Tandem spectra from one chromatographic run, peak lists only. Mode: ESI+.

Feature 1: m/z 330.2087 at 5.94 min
95.0877   42;
123.1109   41;
145.0885   41;
149.0594   100;
163.0824   41;
164.1020   49;
171.1018   51;
191.0750   53;
194.0764   54;
207.2079   42;
253.2184   48;
277.2735   42;
311.2621   59;
313.1794   43

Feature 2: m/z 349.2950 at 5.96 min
90.9847   33;
161.1260   25;
193.0836   21;
217.1923   32;
251.2854   21;
253.2143   100;
277.1876   32;
284.2687   35;
289.1022   35;
294.2355   21;
325.1447   49;
333.3036   28;
347.1710   35;
349.2962   37

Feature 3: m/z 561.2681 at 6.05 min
135.0417   11;
179.1434   9;
204.1772   9;
245.1498   9;
291.1982   16;
348.2183   9;
373.2374   10;
383.2547   11;
389.1734   10;
419.1949   10;
503.2696   10;
540.9795   9;
558.2650   9;
561.2656   100

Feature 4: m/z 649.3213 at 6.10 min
185.1261   9;
222.1983   8;
271.2326   8;
277.1545   10;
298.2936   9;
359.1778   9;
386.1832   8;
451.1593   10;
529.3737   12;
530.3962   8;
569.3721   8;
595.4372   8;
647.4250   9;
649.3197   100

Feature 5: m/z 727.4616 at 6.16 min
133.0830   75;
191.1162   42;
204.1829   39;
276.2671   42;
277.0981   41;
287.2607   38;
297.2451   44;
383.2859   41;
385.3046   42;
443.2307   48;
613.4773   58;
630.4768   100;
631.4794   69;
720.3726   39

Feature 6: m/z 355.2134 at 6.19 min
91.0548   78;
107.0707   100;
123.0823   53;
152.1257   55;
158.9657   46;
163.1510   55;
193.1112   53;
217.1102   47;
261.0080   54;
267.0906   50;
288.9163   46;
296.2782   50;
296.3055   63;
307.2594   49

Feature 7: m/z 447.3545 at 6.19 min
163.0734   98;
201.1492   42;
203.1787   46;
235.0775   42;
241.1573   45;
294.1843   66;
343.1711   47;
365.3148   42;
382.1621   42;
411.3242   42;
412.1834   44;
428.1810   45;
440.8986   51;
447.3485   100

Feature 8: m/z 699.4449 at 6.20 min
109.0666   16;
140.0660   14;
173.1320   15;
179.0717   17;
227.1956   16;
231.1379   15;
281.8940   18;
342.8471   15;
433.3052   15;
459.2944   14;
607.3305   15;
663.4501   21;
681.4390   25;
699.4441   100

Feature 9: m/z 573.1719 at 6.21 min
109.1059   3;
133.1059   4;
151.1146   4;
191.1079   3;
193.0779   3;
260.1831   3;
333.1908   3;
344.0995   4;
393.1523   3;
407.1816   4;
539.1316   4;
540.9702   3;
561.2939   3;
573.1732   100

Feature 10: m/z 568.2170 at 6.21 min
78.9442   8;
89.0589   6;
102.0959   6;
105.0351   15;
149.0609   100;
150.0608   9;
160.1181   7;
167.8797   6;
193.0837   23;
340.7923   6;
341.1026   40;
342.1048   7;
523.1107   6;
566.3605   7

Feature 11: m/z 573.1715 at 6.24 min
108.0888   23;
195.1385   20;
210.1975   23;
219.2154   27;
227.1236   25;
242.0904   23;
261.1942   20;
370.2669   23;
389.1852   21;
392.2542   22;
453.2855   22;
494.3190   24;
508.3351   26;
573.1696   100

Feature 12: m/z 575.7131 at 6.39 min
89.0618   53;
109.1018   53;
124.0789   66;
133.0855   82;
134.0943   54;
149.0956   63;
165.0930   100;
197.1040   65;
203.1786   63;
209.1124   56;
221.1340   98;
232.1180   58;
529.6512   54;
571.0381   64

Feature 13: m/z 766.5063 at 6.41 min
91.0548   31;
133.0886   39;
146.0944   70;
185.1613   31;
215.1405   34;
217.0839   41;
217.1425   32;
247.2047   97;
264.0002   32;
277.0949   35;
291.2293   39;
433.3053   32;
491.2567   32;
766.5007   100

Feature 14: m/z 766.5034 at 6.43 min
87.0536   59;
89.0645   65;
99.0458   56;
117.0898   58;
133.0878   68;
170.0763   57;
171.1201   58;
177.1102   100;
254.9478   57;
427.2188   72;
494.3457   71;
657.3350   59;
763.5086   83;
766.5035   100

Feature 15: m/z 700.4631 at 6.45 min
85.1023   44;
102.0658   42;
142.9368   39;
177.1164   45;
291.2309   48;
373.1943   39;
441.3286   37;
601.4626   43;
605.4191   99;
606.4277   100;
631.3585   41;
692.4723   50;
692.8426   45;
700.4651   92

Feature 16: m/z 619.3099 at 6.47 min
136.9707   8;
177.1100   15;
225.1179   9;
293.1216   9;
359.1855   9;
376.2472   9;
408.3221   8;
414.1231   9;
499.3571   14;
501.3795   9;
515.3503   11;
540.3560   9;
575.0502   7;
619.3077   100

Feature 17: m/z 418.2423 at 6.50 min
99.0815   20;
109.1081   23;
159.0297   83;
169.0139   46;
187.0266   42;
197.0372   23;
215.0176   34;
263.1611   25;
271.0850   100;
300.1541   33;
345.1521   21;
351.1867   20;
400.2917   23;
416.3048   57

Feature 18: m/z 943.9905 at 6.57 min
171.1046   60;
249.0311   45;
292.2475   48;
293.2066   54;
410.9051   50;
413.2052   61;
436.1819   68;
447.2410   72;
449.3919   51;
478.3707   46;
513.1786   48;
573.9590   49;
941.4917   45;
943.9869   100

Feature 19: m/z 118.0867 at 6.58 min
118.0868   100;
118.1376   6;
118.3559   15

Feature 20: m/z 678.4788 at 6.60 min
99.0834   58;
109.1019   50;
134.0963   46;
184.0728   52;
222.1421   81;
292.2491   57;
295.2082   46;
315.1534   57;
337.1077   45;
349.1778   45;
379.2182   49;
422.3556   54;
535.2203   46;
678.4810   100

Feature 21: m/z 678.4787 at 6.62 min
131.0703   93;
135.1227   93;
147.0780   74;
165.0879   100;
195.1386   84;
265.1642   83;
291.2360   98;
336.2223   82;
393.2983   79;
407.3263   74;
460.6843   79;
660.4477   76;
672.8432   83;
678.4850   94

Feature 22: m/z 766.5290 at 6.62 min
271.8484   43;
291.2276   34;
307.1513   44;
311.2903   38;
354.2368   36;
384.1544   38;
429.2675   36;
439.8430   38;
441.2826   45;
463.0340   49;
505.3591   37;
519.0858   35;
738.1095   38;
766.5341   100

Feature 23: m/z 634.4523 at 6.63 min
121.1032   29;
146.1033   20;
177.1085   27;
188.1134   18;
209.1219   18;
247.2034   22;
271.1541   25;
319.2234   44;
324.7039   19;
335.3100   18;
358.2779   19;
617.4307   21;
631.4160   21;
634.4434   100

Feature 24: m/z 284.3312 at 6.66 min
85.1041   9;
97.0616   8;
97.1008   10;
113.0997   9;
129.0978   11;
143.1127   11;
151.1453   9;
163.1464   9;
177.1615   9;
265.2161   11;
266.2791   10;
267.1426   9;
267.2531   9;
284.3305   100

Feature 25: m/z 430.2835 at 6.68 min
99.0458   46;
111.0813   46;
127.1513   35;
155.1019   46;
214.1181   44;
269.1836   36;
285.1340   34;
319.2319   44;
324.3349   33;
329.8428   44;
333.2966   100;
369.1508   36;
412.3245   74;
428.4071   36

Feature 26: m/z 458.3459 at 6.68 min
85.1004   70;
88.0394   81;
95.0877   87;
115.0764   90;
163.0824   100;
177.1111   70;
213.1331   71;
272.1533   76;
315.1758   100;
344.2176   65;
379.2180   69;
411.2474   66;
440.3058   68;
458.3397   99

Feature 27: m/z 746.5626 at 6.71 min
117.0919   27;
133.0874   27;
184.0781   47;
186.1580   28;
199.1243   30;
259.2125   29;
284.0977   26;
295.1978   33;
317.2212   27;
409.2986   28;
413.1646   29;
522.0021   38;
646.4022   29;
746.5647   100

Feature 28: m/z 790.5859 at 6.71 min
133.0811   94;
133.1014   45;
152.0986   45;
177.1106   42;
193.0835   46;
353.1696   73;
399.3074   100;
440.2475   43;
443.3311   49;
519.3349   54;
525.0451   43;
771.5771   42;
773.4335   44;
790.5871   99

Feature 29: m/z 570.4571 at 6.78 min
113.1314   28;
133.0870   57;
178.1180   28;
235.1324   26;
267.3019   26;
295.6968   34;
315.2981   28;
351.7084   26;
433.1605   26;
487.3578   45;
488.3670   30;
553.4308   30;
554.4382   26;
570.4589   100

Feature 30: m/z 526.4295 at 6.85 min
89.0599   23;
127.1132   26;
133.0845   100;
147.0611   24;
177.1122   22;
232.0605   21;
253.1480   24;
283.1769   28;
318.8519   22;
411.1828   25;
509.4065   80;
510.4036   48;
522.6517   23;
526.4246   68

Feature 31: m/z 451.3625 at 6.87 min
89.0608   100;
90.0655   42;
114.1401   60;
133.0861   67;
169.1935   49;
175.1142   42;
177.1110   70;
178.1233   45;
210.1199   41;
221.1388   49;
242.2206   43;
415.1796   44;
433.3467   53;
451.3672   58

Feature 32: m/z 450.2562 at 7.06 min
89.0628   8;
102.0638   8;
177.1126   10;
195.1312   8;
227.2015   10;
243.1528   8;
327.2097   8;
340.2081   11;
351.1976   13;
352.1967   8;
369.2946   100;
370.3004   32;
440.3248   13;
442.7951   10

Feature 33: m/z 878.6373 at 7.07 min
120.9872   30;
131.0748   36;
133.0876   29;
177.1096   27;
179.1274   30;
183.2321   28;
239.1517   31;
370.2975   29;
429.2839   32;
471.2238   32;
479.3143   28;
559.2786   32;
664.3871   29;
878.6363   100

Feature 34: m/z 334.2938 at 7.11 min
95.0825   26;
99.0795   26;
103.0786   30;
129.1317   30;
150.0634   24;
207.0822   26;
225.2199   70;
247.0868   26;
254.1424   28;
286.0682   23;
299.2540   100;
300.2611   28;
317.2698   71;
318.2774   24

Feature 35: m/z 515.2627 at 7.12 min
101.1041   6;
118.0901   6;
127.1133   6;
128.9217   5;
133.0860   7;
197.2355   6;
221.0739   6;
285.2820   6;
317.2534   5;
347.2120   5;
384.2483   5;
436.3192   5;
513.2510   7;
515.2628   100

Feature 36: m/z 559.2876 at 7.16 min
109.0666   8;
177.1033   8;
195.1776   8;
249.1441   8;
271.2033   8;
319.3210   9;
426.1843   7;
435.3023   7;
439.3405   8;
441.3413   8;
455.3622   8;
486.2072   9;
557.3453   17;
559.2885   100

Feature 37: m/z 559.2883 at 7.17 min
95.0879   10;
135.0004   8;
145.1055   11;
173.0788   9;
179.1463   8;
188.7985   11;
239.0875   8;
239.1674   9;
261.1785   8;
266.1009   9;
439.3433   16;
467.3565   12;
493.1138   8;
559.2927   100

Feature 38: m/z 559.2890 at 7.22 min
117.0963   8;
157.1014   8;
207.0994   8;
241.1028   7;
253.1767   7;
256.2478   7;
283.1823   8;
307.1619   7;
313.2753   7;
337.1472   8;
384.3494   7;
479.3968   12;
541.4961   7;
559.2875   100

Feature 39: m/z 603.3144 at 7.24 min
133.0840   13;
171.1175   15;
305.2417   14;
319.2179   12;
327.1911   12;
398.8293   13;
446.7661   15;
483.3654   26;
493.1488   11;
523.4109   20;
600.3092   12;
601.4318   13;
601.4708   12;
603.3139   100

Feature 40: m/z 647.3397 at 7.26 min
99.0794   8;
188.1270   9;
195.0637   7;
220.1702   8;
240.0872   7;
310.2354   8;
371.2302   10;
373.0648   9;
425.2980   8;
527.3936   22;
528.4056   9;
567.3738   9;
567.4410   26;
647.3379   100

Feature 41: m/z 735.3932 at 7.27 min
213.1238   3;
253.1069   3;
283.1035   3;
347.2487   3;
353.2160   3;
571.4326   3;
615.4412   6;
631.4434   4;
632.4578   3;
633.4738   2;
634.4566   7;
634.5343   3;
635.4636   9;
735.3937   100

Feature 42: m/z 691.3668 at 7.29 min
208.0674   7;
285.0770   7;
311.2973   7;
337.1058   8;
395.1614   7;
489.3330   6;
513.3182   6;
566.1464   6;
571.4138   12;
572.4231   10;
589.4258   6;
591.4330   9;
611.4788   9;
691.3682   100

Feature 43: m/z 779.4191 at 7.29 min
221.1506   7;
229.1625   6;
329.9946   7;
374.2599   7;
423.2139   6;
437.2851   5;
447.2157   6;
455.0142   5;
659.4598   15;
677.4751   8;
678.4788   8;
679.4829   9;
768.2125   5;
779.4202   100

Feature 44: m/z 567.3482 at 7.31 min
124.0833   25;
155.1465   21;
177.1299   15;
237.0841   15;
245.1965   16;
264.2682   15;
314.2151   15;
383.2897   34;
441.2198   18;
519.3665   19;
530.3697   15;
564.6713   23;
565.3631   22;
567.3483   100

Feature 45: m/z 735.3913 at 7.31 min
133.0876   16;
205.1242   20;
221.1475   24;
235.0834   17;
353.2757   27;
363.2354   15;
413.2251   15;
481.2356   20;
505.2382   15;
556.1392   15;
634.4514   15;
731.4434   18;
732.8904   16;
735.3945   100

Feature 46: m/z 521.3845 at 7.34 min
87.0443   47;
89.0701   44;
109.1039   44;
131.0885   51;
133.0876   100;
133.1082   44;
166.1149   44;
317.1893   49;
392.7465   47;
483.3311   53;
504.8496   46;
513.3661   64;
513.8901   48;
515.3448   50

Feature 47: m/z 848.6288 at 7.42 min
74.9064   20;
131.0747   23;
133.0866   64;
177.1126   19;
211.1669   19;
299.1963   26;
299.2588   19;
300.2018   19;
384.2358   20;
485.0630   21;
613.6709   23;
815.4247   22;
832.6041   20;
848.6294   100

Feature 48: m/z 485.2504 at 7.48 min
123.0866   18;
133.0830   23;
142.9381   23;
188.1023   20;
231.1317   17;
235.1718   17;
236.1728   18;
293.2915   17;
341.3467   19;
405.2881   18;
406.3477   19;
457.1537   18;
483.2481   19;
485.2513   100

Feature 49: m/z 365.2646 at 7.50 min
87.8977   6;
119.0837   10;
133.0876   9;
136.9800   9;
179.0876   8;
183.1434   8;
250.1460   6;
278.2709   11;
285.2751   5;
347.3191   8;
351.2201   4;
361.3172   6;
363.2583   9;
365.2674   100

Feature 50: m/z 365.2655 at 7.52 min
113.0595   19;
115.1127   19;
127.1581   27;
151.0952   21;
172.0158   23;
173.0786   13;
174.9615   12;
201.1633   26;
242.2452   15;
318.1602   15;
347.3080   14;
348.3029   22;
349.2632   15;
365.2649   100

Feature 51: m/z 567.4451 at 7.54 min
89.0606   82;
90.0661   26;
133.0846   63;
146.0936   23;
177.1141   26;
197.2213   22;
199.1271   22;
269.2498   37;
284.2720   34;
371.2286   31;
396.3201   25;
427.3427   84;
565.4465   31;
567.4384   100

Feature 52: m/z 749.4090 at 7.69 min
89.0609   5;
109.0646   5;
173.1573   5;
184.0945   6;
221.1449   5;
243.1188   5;
585.4258   5;
629.4611   12;
630.4807   7;
648.4665   7;
649.4663   7;
650.4921   9;
687.4277   6;
749.4087   100

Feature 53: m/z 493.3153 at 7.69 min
101.0582   32;
121.1055   36;
200.0485   36;
251.0456   100;
252.0457   45;
307.1032   97;
329.1938   35;
363.1703   58;
363.2397   49;
419.2350   43;
445.3054   32;
475.2946   73;
491.3412   37;
493.3116   64

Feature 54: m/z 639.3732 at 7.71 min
91.0530   17;
117.0985   26;
153.1721   24;
221.1183   19;
229.1266   24;
303.2065   18;
375.1530   17;
497.2677   18;
519.2720   21;
537.4258   20;
559.4136   100;
560.4211   54;
561.4142   20;
636.2738   24

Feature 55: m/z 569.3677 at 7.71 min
111.0437   25;
118.0901   23;
161.1236   28;
184.0972   30;
191.0697   22;
227.1239   25;
244.1489   24;
255.0592   24;
257.1001   24;
271.1772   24;
271.2591   31;
301.2090   21;
301.9409   22;
569.3640   100

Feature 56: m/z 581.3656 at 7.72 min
133.1221   6;
144.0776   6;
188.1026   6;
214.1474   6;
250.1587   6;
278.2181   6;
294.1300   6;
449.1882   6;
485.7954   6;
560.0238   6;
561.3889   6;
578.3748   7;
579.4041   7;
581.3654   100

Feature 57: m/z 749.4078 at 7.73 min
155.0699   8;
191.1246   9;
217.1602   8;
225.0762   7;
243.1249   7;
249.1441   7;
327.2560   9;
476.3686   8;
551.3497   7;
647.4732   11;
648.4697   14;
649.4813   7;
669.5226   9;
749.4106   100

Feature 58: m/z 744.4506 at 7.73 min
127.1514   10;
153.0540   9;
207.1395   9;
311.2905   15;
390.1850   9;
403.3204   9;
426.7592   11;
447.3211   12;
483.3798   9;
573.2546   9;
647.4688   100;
648.4719   21;
649.4825   11;
711.9148   9

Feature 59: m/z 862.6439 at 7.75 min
117.0877   21;
133.0871   37;
231.0625   26;
299.0600   23;
299.1665   23;
371.1056   19;
392.2428   18;
415.2567   21;
821.0844   20;
822.7429   22;
829.0616   19;
855.4963   23;
859.5572   20;
862.6470   100

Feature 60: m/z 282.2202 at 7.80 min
97.1008   11;
99.1151   5;
134.1056   20;
151.0316   6;
155.1069   8;
167.1286   6;
168.9815   5;
224.1406   7;
225.2611   6;
242.2515   10;
263.2426   6;
266.2174   9;
266.2434   7;
282.2195   100

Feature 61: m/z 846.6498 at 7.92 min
161.1186   61;
209.1558   51;
268.1576   57;
269.2525   48;
278.0392   48;
328.9954   57;
375.0530   49;
378.3055   50;
409.2549   49;
446.2876   63;
469.3658   52;
471.7979   50;
718.7206   47;
846.6548   100

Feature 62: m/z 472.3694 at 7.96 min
95.0878   13;
143.0390   15;
188.1264   32;
199.1524   15;
201.1520   13;
215.1274   21;
222.1599   11;
223.0081   12;
256.9993   11;
330.7065   11;
368.1891   13;
375.3799   13;
470.3768   15;
472.3665   100

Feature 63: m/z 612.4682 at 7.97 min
131.0658   34;
133.0899   34;
148.1263   37;
157.0839   38;
195.1025   53;
203.0625   36;
251.1342   33;
295.1876   43;
310.2985   35;
327.2319   48;
328.0726   46;
413.2698   40;
595.5279   35;
612.4702   100

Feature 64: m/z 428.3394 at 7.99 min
83.0844   55;
95.0536   61;
129.0502   64;
141.0889   52;
145.0981   56;
189.1344   77;
241.1016   46;
260.2408   42;
281.2500   52;
341.1704   46;
357.2249   44;
395.1533   41;
401.2585   56;
426.3070   100

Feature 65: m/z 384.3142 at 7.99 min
139.0749   19;
160.9871   22;
173.9978   19;
176.9883   19;
226.0523   19;
249.8598   18;
269.1477   17;
327.2328   37;
341.1704   19;
349.8279   21;
360.2056   22;
360.9392   21;
367.3692   17;
384.3164   100

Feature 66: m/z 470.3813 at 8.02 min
133.0922   28;
137.1302   20;
161.1310   29;
185.0909   20;
188.1285   100;
206.1395   24;
210.1169   21;
351.6970   25;
362.2207   29;
383.3598   24;
409.3430   38;
460.8562   20;
463.3279   20;
470.3774   73

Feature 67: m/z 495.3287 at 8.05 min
80.9474   11;
95.0509   11;
177.1588   11;
231.1258   9;
265.1902   12;
365.3376   10;
421.5184   10;
425.1341   10;
427.2353   10;
458.3618   11;
476.3639   10;
492.3578   11;
493.3427   26;
495.3307   100

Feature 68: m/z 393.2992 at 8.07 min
111.0792   11;
116.0510   10;
151.0976   11;
190.1227   10;
262.1783   10;
282.8393   12;
327.2414   12;
353.2871   11;
354.2817   11;
354.3341   10;
376.3241   12;
390.2254   11;
391.2903   10;
393.2960   100

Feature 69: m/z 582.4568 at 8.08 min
137.1313   57;
163.1155   60;
167.0668   60;
177.1112   55;
178.0781   55;
250.2497   58;
312.2574   73;
315.2279   75;
330.2583   87;
346.3269   62;
381.2969   100;
517.3617   56;
568.4845   83;
582.4596   91

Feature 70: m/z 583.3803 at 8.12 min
103.0726   8;
105.0356   7;
139.0752   7;
158.9609   6;
175.1723   6;
220.1175   8;
256.2704   7;
256.8149   9;
373.8069   7;
384.3032   6;
399.3026   8;
517.1908   7;
565.4475   7;
583.3818   100

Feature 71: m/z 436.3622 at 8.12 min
149.0581   100;
154.9513   48;
184.8887   45;
191.1853   52;
202.9609   45;
205.1076   45;
253.2168   70;
262.8746   45;
277.8968   46;
308.9243   45;
392.3417   57;
399.7794   42;
420.3730   75;
434.3536   45

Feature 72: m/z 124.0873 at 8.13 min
123.0935   31;
123.1111   27;
124.0371   22;
124.0866   100;
124.1124   31

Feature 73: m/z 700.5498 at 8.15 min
103.0746   44;
189.1149   35;
241.2255   37;
267.9558   42;
269.2753   34;
311.2906   39;
386.8050   35;
398.2542   47;
481.3453   39;
503.3640   56;
546.4362   35;
695.8658   37;
698.3380   39;
700.5545   100

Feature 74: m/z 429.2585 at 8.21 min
90.9789   17;
104.0090   16;
109.0997   14;
115.0786   14;
141.0913   16;
153.0538   13;
187.1330   18;
226.9541   20;
311.2271   15;
314.1729   13;
349.2630   12;
351.4361   25;
427.3427   18;
429.2608   100

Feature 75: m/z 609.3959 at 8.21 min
143.1055   11;
153.0932   13;
199.1214   13;
269.1804   13;
285.2884   12;
325.0226   12;
327.1370   12;
346.7783   11;
425.1339   14;
550.7191   12;
563.4060   11;
594.4218   12;
594.4896   11;
609.3962   100

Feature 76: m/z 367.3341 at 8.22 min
85.1023   24;
123.1197   23;
133.1032   24;
145.1044   29;
147.1190   23;
148.1213   25;
151.0975   23;
165.1656   25;
200.0763   24;
213.1846   24;
247.2460   24;
269.2227   23;
348.9547   26;
367.3314   100

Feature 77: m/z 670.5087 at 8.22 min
89.0570   26;
113.1334   30;
132.9890   24;
133.0903   21;
197.1208   21;
235.1231   23;
244.1642   22;
249.1439   23;
314.2187   24;
429.0986   20;
443.2390   20;
503.2518   27;
625.8309   22;
670.5073   100

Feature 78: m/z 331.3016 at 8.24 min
77.0046   37;
97.0969   36;
99.0617   42;
105.0313   38;
124.0967   38;
125.0397   42;
147.0854   32;
149.0628   90;
162.9125   40;
190.9021   32;
203.0229   35;
313.2955   100;
314.2895   33;
315.2594   38

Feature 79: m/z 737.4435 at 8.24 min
175.1273   15;
184.0755   15;
189.1291   15;
223.2012   14;
228.1255   14;
277.1579   23;
314.2472   22;
347.7937   14;
363.2850   19;
375.3185   16;
413.2619   14;
477.3148   17;
683.4406   16;
737.4421   100

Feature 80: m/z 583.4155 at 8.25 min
105.0741   49;
123.1176   37;
146.0553   45;
175.1273   46;
234.8978   37;
267.1982   36;
269.1349   40;
270.1763   47;
326.3144   41;
391.2748   41;
436.4104   39;
549.4001   37;
563.2319   36;
583.4199   100

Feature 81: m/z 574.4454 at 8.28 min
154.1275   13;
168.0655   10;
168.1366   10;
186.1489   10;
203.2582   12;
234.1855   10;
244.2297   12;
259.1740   25;
267.2014   10;
402.3330   21;
421.8291   10;
452.7700   13;
557.4160   10;
574.4468   100

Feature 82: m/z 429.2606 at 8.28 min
127.0775   26;
127.9260   14;
161.0656   23;
161.1337   18;
177.1616   16;
184.8938   20;
189.0034   16;
237.2161   15;
260.8670   22;
384.8799   15;
386.3438   15;
389.1623   22;
427.3443   16;
429.2592   100

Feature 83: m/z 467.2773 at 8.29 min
123.1221   16;
149.0351   23;
154.1257   16;
185.9115   20;
187.1469   21;
214.1417   20;
258.2376   32;
262.9131   16;
311.2976   17;
369.8010   23;
437.3664   17;
450.4085   22;
465.3486   25;
467.2763   100

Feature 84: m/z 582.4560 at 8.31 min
124.1255   51;
133.0865   77;
217.1250   42;
291.1543   43;
293.1761   35;
299.2594   43;
326.2821   34;
352.2829   33;
447.3043   34;
509.2908   34;
522.3524   36;
565.4653   42;
580.4355   67;
582.4594   100

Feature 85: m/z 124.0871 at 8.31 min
82.0259   12;
124.0855   100

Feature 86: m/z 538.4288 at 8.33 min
87.0462   48;
89.0608   65;
102.0658   34;
109.1018   34;
135.1157   33;
166.0867   29;
211.2422   31;
252.9741   36;
299.2591   32;
309.1683   30;
449.2863   32;
465.3811   39;
490.7851   30;
538.4290   100

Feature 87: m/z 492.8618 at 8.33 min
97.0945   42;
109.1018   38;
115.0764   40;
116.1195   47;
150.1363   41;
173.1551   100;
191.1657   67;
229.0541   39;
243.1693   42;
244.1828   40;
401.2585   39;
429.2698   39;
482.3702   40;
491.3314   39

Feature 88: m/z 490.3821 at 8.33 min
101.0968   54;
115.0786   55;
115.1148   100;
117.0898   83;
160.1181   63;
173.1509   72;
174.1613   71;
176.0887   55;
201.1971   57;
215.1258   55;
235.0500   55;
241.2057   57;
452.7313   68;
484.3588   54

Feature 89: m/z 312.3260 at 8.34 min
80.9473   24;
89.0852   36;
98.9568   22;
143.0984   31;
171.1435   34;
175.9806   23;
181.1686   30;
187.0242   35;
191.0695   21;
208.0214   28;
213.0113   27;
295.0748   24;
297.2815   28;
312.3279   100

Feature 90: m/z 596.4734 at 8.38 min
172.0995   53;
177.1247   49;
189.0937   43;
318.2138   58;
325.2711   43;
345.2184   41;
381.1606   42;
385.7267   41;
393.7800   53;
515.3972   41;
546.4874   50;
582.5029   42;
585.8749   45;
596.4690   100

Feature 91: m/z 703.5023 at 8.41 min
89.0615   45;
118.0988   44;
124.0835   39;
133.0881   34;
144.0752   38;
233.1917   37;
302.7117   40;
386.2226   37;
391.2946   41;
568.8462   45;
665.4696   36;
673.4679   37;
694.9835   55;
703.5047   100

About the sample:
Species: Homo sapiens
Acquired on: maXis
Sample: material: skin swab, Face; treatment: common beauty products applied; clinical group: healthy; method: C18 positive ESI, maXis Q-TOF; time: week 6.5
Study: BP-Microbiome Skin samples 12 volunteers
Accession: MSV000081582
